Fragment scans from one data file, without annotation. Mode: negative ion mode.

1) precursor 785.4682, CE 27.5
msms <- data.frame(mz = c(277.217, 211.133, 185.117, 61.987, 80.964, 59.012, 278.221, 209.118, 78.958, 71.013, 253.092, 295.228, 447.221, 82.960, 210.121, 85.028, 94.980, 212.137, 227.128, 113.023, 89.023, 296.234, 79.956, 197.118, 183.138, 255.233, 279.227, 152.995, 186.120, 99.007, 225.007, 101.023, 171.102, 164.985, 735.395, 235.082),
  y = c(100, 83, 66, 33, 29, 27, 21, 14, 11, 11, 10, 8, 8, 8, 7, 7, 6, 5, 5, 5, 5, 5, 5, 5, 5, 5, 4, 4, 4, 4, 4, 3, 3, 3, 3, 3))

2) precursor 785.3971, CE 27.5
msms <- data.frame(mz = c(785.397, 405.264, 59.012, 71.013, 89.023, 387.254, 101.023, 197.117, 397.134, 113.023, 87.007, 179.055, 85.028, 369.243, 125.023, 209.117, 211.133, 343.263, 359.260, 96.959, 171.102, 325.253, 169.123, 119.034, 753.406, 61.987, 83.012, 73.028, 161.044, 97.028, 99.007, 293.212, 221.066, 83.049, 225.112, 72.992),
  y = c(100, 41, 37, 35, 23, 20, 16, 13, 12, 12, 10, 10, 9, 8, 7, 7, 6, 6, 6, 6, 6, 6, 5, 5, 5, 5, 5, 5, 4, 4, 4, 4, 3, 3, 3, 3))

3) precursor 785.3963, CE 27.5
msms <- data.frame(mz = c(785.396, 59.012, 405.264, 71.012, 89.023, 209.118, 387.254, 101.023, 113.023, 197.117, 85.028, 397.135, 87.007, 96.959, 179.055, 767.386, 307.192, 325.254, 369.243, 125.023, 343.264, 359.259, 289.181, 119.034, 73.028, 211.133, 97.028, 161.045, 72.992, 227.128, 171.101, 75.008, 83.049, 83.013, 221.066, 406.267),
  y = c(100, 42, 38, 38, 25, 23, 19, 19, 15, 14, 13, 13, 12, 10, 9, 8, 8, 8, 7, 7, 7, 6, 6, 6, 5, 5, 5, 5, 5, 4, 4, 4, 4, 4, 4, 4))

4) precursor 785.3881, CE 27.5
msms <- data.frame(mz = c(61.987, 223.134, 78.958, 293.212, 277.217, 295.228, 209.118, 307.190, 59.012, 197.118, 311.222, 171.102, 211.134, 71.012, 152.995, 294.212, 195.139, 749.406, 213.149, 762.863, 195.102, 237.952, 167.108, 764.521, 250.291, 296.229, 89.023, 309.207, 177.098, 253.093, 96.969, 82.028, 180.095),
  y = c(100, 42, 27, 27, 20, 17, 17, 15, 12, 12, 11, 10, 9, 8, 8, 7, 7, 7, 7, 6, 6, 6, 6, 6, 5, 5, 5, 5, 5, 5, 5, 5, 5))

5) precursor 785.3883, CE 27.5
msms <- data.frame(mz = c(61.987, 785.394, 341.232, 171.102, 211.133, 223.133, 225.112, 307.192, 207.101, 209.118, 293.212, 59.013, 277.218, 253.094, 291.194, 80.964, 289.181, 109.064, 125.024, 78.958, 398.400, 210.120, 71.013, 102.027, 581.972, 69.033, 192.822, 197.118, 88.953),
  y = c(100, 24, 23, 19, 19, 19, 18, 18, 18, 18, 16, 14, 14, 12, 10, 9, 9, 8, 7, 7, 7, 7, 7, 7, 6, 6, 6, 6, 6))

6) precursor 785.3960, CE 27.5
msms <- data.frame(mz = c(785.397, 405.264, 71.013, 59.013, 89.023, 387.254, 101.023, 397.135, 113.023, 179.055, 369.243, 209.118, 87.007, 85.028, 96.959, 125.023, 359.259, 119.034, 325.252, 61.987, 197.118, 211.134, 83.013, 343.264, 73.028, 97.028, 221.066, 406.267, 753.403, 171.102, 253.092, 72.992, 69.033, 289.180, 341.244, 388.256),
  y = c(100, 38, 32, 30, 26, 20, 18, 12, 11, 11, 9, 8, 8, 7, 7, 6, 6, 5, 5, 5, 5, 5, 5, 5, 4, 4, 4, 4, 4, 4, 3, 3, 3, 3, 3, 3))

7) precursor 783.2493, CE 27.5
msms <- data.frame(mz = c(701.246, 59.012, 555.187, 641.224, 481.152, 702.249, 572.154, 277.219, 96.992, 69.933, 495.168, 540.164, 482.156, 227.128, 140.982, 209.117, 141.018, 556.192, 68.997, 139.003, 586.172, 642.226, 211.133, 541.166, 78.958, 438.131, 291.195, 277.247, 171.102, 453.773, 573.156, 215.786),
  y = c(100, 95, 30, 29, 28, 27, 18, 13, 9, 9, 8, 8, 8, 8, 7, 7, 7, 6, 6, 6, 6, 5, 5, 4, 4, 3, 3, 3, 2, 2, 2, 2))

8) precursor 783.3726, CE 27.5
msms <- data.frame(mz = c(197.118, 211.133, 223.134, 59.013, 307.191, 305.176, 293.214, 209.118, 71.012, 61.987, 751.395, 85.028, 113.023, 291.197, 75.007, 287.166, 289.182, 747.394, 99.007, 57.033, 105.018, 125.096, 169.123, 227.128, 277.218, 543.282, 78.958, 253.092, 235.080, 445.211, 193.122, 195.138, 87.008, 185.118, 429.240, 550.239),
  y = c(100, 41, 31, 29, 27, 23, 22, 22, 19, 14, 13, 13, 12, 10, 10, 10, 9, 9, 9, 8, 8, 8, 8, 8, 8, 8, 8, 8, 7, 7, 6, 6, 5, 5, 5, 5))

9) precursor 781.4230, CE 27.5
msms <- data.frame(mz = c(211.133, 209.118, 227.128, 88.987, 253.092, 447.223, 59.012, 83.049, 96.959, 210.121, 71.012, 183.138, 72.992, 212.137, 445.206, 89.023, 171.102, 235.083, 101.023, 165.128, 61.987, 75.007, 169.014, 78.958, 639.337, 146.036, 163.112, 197.118, 411.493),
  y = c(100, 96, 13, 10, 9, 7, 6, 6, 6, 5, 5, 5, 5, 4, 4, 4, 4, 4, 3, 3, 3, 3, 2, 2, 2, 2, 2, 2, 2))

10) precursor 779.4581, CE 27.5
msms <- data.frame(mz = c(223.133, 277.217, 59.012, 459.223, 195.138, 205.123, 253.093, 224.137, 278.220, 71.012, 167.107, 179.143, 69.033, 78.958, 89.023, 441.213, 101.023),
  y = c(100, 62, 21, 16, 10, 9, 8, 5, 5, 4, 3, 3, 2, 2, 2, 2, 2))

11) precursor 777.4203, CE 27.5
msms <- data.frame(mz = c(277.217, 209.118, 201.113, 777.423, 253.093, 227.128, 61.987, 235.082, 293.213, 278.220, 59.012, 71.013, 513.305, 211.133, 445.209, 171.102, 201.130, 437.204, 291.197, 78.958, 210.119, 125.024, 697.419, 124.162, 145.028, 202.115, 495.834, 137.943, 152.995),
  y = c(100, 68, 45, 25, 17, 16, 15, 10, 9, 9, 8, 8, 8, 8, 6, 6, 6, 5, 5, 5, 5, 4, 4, 4, 4, 4, 4, 4, 4))

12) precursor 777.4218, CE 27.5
msms <- data.frame(mz = c(61.987, 211.133, 309.206, 293.212, 78.958, 197.118, 125.024, 777.422, 152.995, 249.149, 59.012, 249.110, 263.890, 71.013, 333.692, 445.420, 318.894, 61.895, 97.884),
  y = c(100, 85, 72, 69, 66, 62, 50, 43, 39, 36, 36, 31, 27, 27, 25, 24, 23, 23, 20))

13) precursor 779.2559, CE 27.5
msms <- data.frame(mz = c(327.123, 289.072, 297.076, 135.044, 109.028, 489.176, 137.023, 481.149, 779.255, 145.028, 125.023, 209.118, 312.100, 171.102, 151.039, 203.071, 123.044, 181.086, 245.082, 165.018, 597.161, 205.050, 149.023, 269.082, 161.060, 150.031, 617.203, 83.013, 179.034, 397.134, 328.128, 97.028, 187.039, 165.055, 166.063, 159.044),
  y = c(100, 92, 41, 39, 37, 37, 27, 27, 25, 23, 21, 19, 18, 18, 18, 17, 17, 17, 16, 13, 13, 13, 12, 12, 9, 9, 9, 8, 8, 8, 8, 8, 7, 7, 6, 6))

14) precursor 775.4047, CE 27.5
msms <- data.frame(mz = c(211.134, 309.207, 775.401, 96.959, 291.197, 227.128, 197.118, 293.212, 253.093, 739.430, 78.958, 171.102, 567.024, 127.086, 68.926),
  y = c(100, 56, 45, 33, 29, 23, 18, 15, 13, 12, 10, 10, 9, 8, 7))

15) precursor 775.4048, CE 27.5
msms <- data.frame(mz = c(211.133, 309.207, 78.958, 739.429, 96.959, 291.197, 545.295, 152.995, 447.225, 293.213, 527.286, 59.012, 253.092, 740.429, 197.117, 235.082, 209.117, 463.209, 61.987, 227.128, 71.013, 96.968, 721.415, 183.138, 75.007, 212.137, 310.210, 171.103, 292.199, 193.122, 311.222, 329.232, 64.928, 113.023, 258.236),
  y = c(100, 71, 40, 32, 25, 25, 20, 19, 15, 13, 10, 9, 8, 8, 7, 6, 5, 5, 5, 5, 5, 4, 4, 4, 4, 4, 4, 4, 3, 3, 3, 3, 3, 3, 3))

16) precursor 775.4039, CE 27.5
msms <- data.frame(mz = c(209.118, 293.212, 775.400, 227.128, 253.093, 445.208, 210.121, 294.216, 461.831, 171.102, 425.796, 496.860, 78.957, 223.135, 97.924),
  y = c(100, 58, 28, 21, 13, 12, 7, 5, 4, 4, 4, 4, 4, 3, 3))

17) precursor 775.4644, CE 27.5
msms <- data.frame(mz = c(96.959, 78.958, 79.956),
  y = c(100, 5, 3))

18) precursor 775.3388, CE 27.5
msms <- data.frame(mz = c(387.166, 59.012, 89.023, 71.012, 207.102, 101.023, 388.170, 163.112, 113.023, 119.034, 85.028),
  y = c(100, 45, 11, 11, 9, 9, 9, 6, 5, 4, 2))

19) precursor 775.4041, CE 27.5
msms <- data.frame(mz = c(209.118, 293.212, 775.404, 253.093, 227.128, 211.133, 70.012, 445.205, 275.202, 294.215, 96.959, 61.987, 210.121, 235.082, 291.196, 71.013, 101.023, 223.133, 171.102, 59.012, 152.995, 195.139, 739.419, 734.803, 172.221),
  y = c(100, 92, 35, 24, 19, 13, 13, 11, 8, 8, 7, 7, 7, 7, 6, 6, 5, 5, 5, 5, 5, 5, 4, 4, 3))

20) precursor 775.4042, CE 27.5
msms <- data.frame(mz = c(211.133, 309.207, 775.398, 70.021, 253.092, 291.196, 61.987, 197.117, 78.958, 249.149, 289.181, 447.224, 293.213, 235.081, 212.137, 209.117, 183.139, 59.013, 152.995, 739.419, 226.844, 171.102, 87.028, 660.966, 489.526, 110.126, 149.133, 89.023, 291.803, 380.940, 162.195),
  y = c(100, 52, 28, 23, 22, 21, 19, 17, 16, 15, 13, 12, 12, 10, 9, 8, 8, 8, 7, 7, 6, 6, 5, 5, 5, 5, 5, 5, 5, 5, 5))

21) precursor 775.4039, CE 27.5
msms <- data.frame(mz = c(207.102, 277.217, 225.113, 109.065, 253.092, 461.202, 163.112, 71.013, 721.416, 59.013, 209.118, 722.424, 171.101, 181.123, 97.028, 278.220, 70.947, 78.957, 152.995, 235.081, 101.023, 145.028, 443.190, 208.106, 161.045, 99.008, 61.987, 70.944, 113.023, 189.090, 226.116, 462.202, 83.049, 119.034, 274.953, 166.956),
  y = c(100, 91, 52, 25, 21, 20, 19, 18, 18, 16, 10, 8, 7, 7, 7, 6, 6, 6, 5, 5, 5, 4, 4, 3, 3, 3, 3, 3, 3, 3, 3, 3, 2, 2, 2, 2))

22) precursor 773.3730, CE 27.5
msms <- data.frame(mz = c(209.118, 96.959, 227.128, 773.371, 327.219, 445.207, 253.092, 235.082, 210.121, 171.101, 71.012, 673.341, 59.012, 113.111, 85.028, 425.431, 211.003, 384.998, 98.955, 382.122, 513.461, 647.621, 87.007, 53.896, 113.088),
  y = c(100, 40, 33, 15, 12, 9, 7, 5, 4, 4, 4, 3, 3, 3, 3, 3, 3, 3, 3, 3, 3, 2, 2, 2, 2))

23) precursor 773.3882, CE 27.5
msms <- data.frame(mz = c(78.958, 211.134, 152.995, 307.192, 209.118, 61.987, 96.959, 171.102, 289.180, 699.295, 71.012, 59.013, 125.023, 549.020, 588.648, 306.383, 584.080, 82.017, 232.155, 163.818, 212.136, 89.024),
  y = c(100, 98, 46, 45, 43, 39, 34, 33, 30, 24, 24, 22, 21, 20, 20, 19, 19, 17, 16, 16, 16, 16))

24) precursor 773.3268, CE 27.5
msms <- data.frame(mz = c(96.959, 78.958, 79.956),
  y = c(100, 4, 3))

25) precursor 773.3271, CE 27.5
msms <- data.frame(mz = c(96.959, 78.958, 79.956),
  y = c(100, 4, 3))

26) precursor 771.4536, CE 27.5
msms <- data.frame(mz = c(209.118, 293.212, 253.093, 211.133, 227.128, 71.013, 309.207, 171.102, 207.102, 225.113, 59.013, 197.118, 94.924, 210.121, 327.217, 291.196, 101.023, 235.082, 753.403, 275.202, 163.113, 89.023, 195.138, 78.958, 83.049, 61.987, 341.232, 96.959, 183.138, 223.134, 229.144, 294.215, 199.133, 85.028, 109.065, 113.023),
  y = c(100, 54, 19, 16, 15, 14, 12, 11, 10, 8, 8, 8, 6, 6, 5, 5, 5, 5, 5, 4, 4, 4, 4, 4, 4, 4, 4, 4, 4, 4, 4, 3, 3, 3, 3, 3))

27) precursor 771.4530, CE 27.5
msms <- data.frame(mz = c(277.217, 71.012, 207.102, 225.113, 771.454, 109.064, 739.423, 163.112, 181.122, 211.133, 59.012, 171.102, 461.204, 243.123, 185.117, 253.093, 70.944, 278.220, 199.133, 721.413, 78.957, 201.112, 101.023, 99.008, 209.117, 259.871, 255.232, 235.082, 480.570, 197.117, 89.023, 227.126, 113.023, 161.096, 579.795, 690.001),
  y = c(100, 71, 68, 61, 36, 21, 19, 19, 18, 18, 17, 17, 15, 13, 12, 10, 10, 9, 9, 8, 8, 8, 8, 7, 6, 6, 6, 5, 5, 5, 5, 5, 5, 5, 5, 5))

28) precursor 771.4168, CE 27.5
msms <- data.frame(mz = c(209.118, 325.202, 307.191, 227.128, 171.102, 253.093, 197.118, 289.181, 211.133, 83.049, 210.121, 59.013, 109.065, 96.959, 71.013, 163.112, 543.282, 101.023, 153.091, 235.082, 165.128, 225.112, 89.023, 207.102, 753.401, 185.118, 735.399, 326.207),
  y = c(100, 23, 18, 13, 12, 11, 9, 6, 5, 5, 5, 5, 5, 4, 4, 4, 4, 4, 4, 3, 3, 3, 2, 2, 2, 2, 2, 2))

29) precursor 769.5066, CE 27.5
msms <- data.frame(mz = c(677.496, 72.992, 88.987, 675.480, 83.049, 676.484, 691.475, 673.465, 225.160, 678.497, 81.033, 692.479, 89.023, 60.992, 125.023, 89.990, 451.327, 90.018, 674.468, 59.012, 224.177, 90.991, 91.002, 709.503, 595.418, 577.410, 450.346, 88.003, 125.071, 169.014, 289.072, 207.149, 333.231, 101.023, 71.012, 75.008),
  y = c(100, 92, 88, 48, 44, 34, 27, 27, 25, 18, 18, 18, 14, 14, 11, 11, 10, 10, 9, 8, 8, 7, 7, 7, 5, 5, 4, 4, 4, 4, 4, 4, 4, 4, 3, 3))

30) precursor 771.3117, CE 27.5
msms <- data.frame(mz = c(96.959, 78.958, 79.956),
  y = c(100, 5, 3))

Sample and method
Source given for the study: Cheniella glauca
Acquired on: Q Exactive
Project: Reference metabolome of Cheniella glauca, several tissues, redundant spectra removed
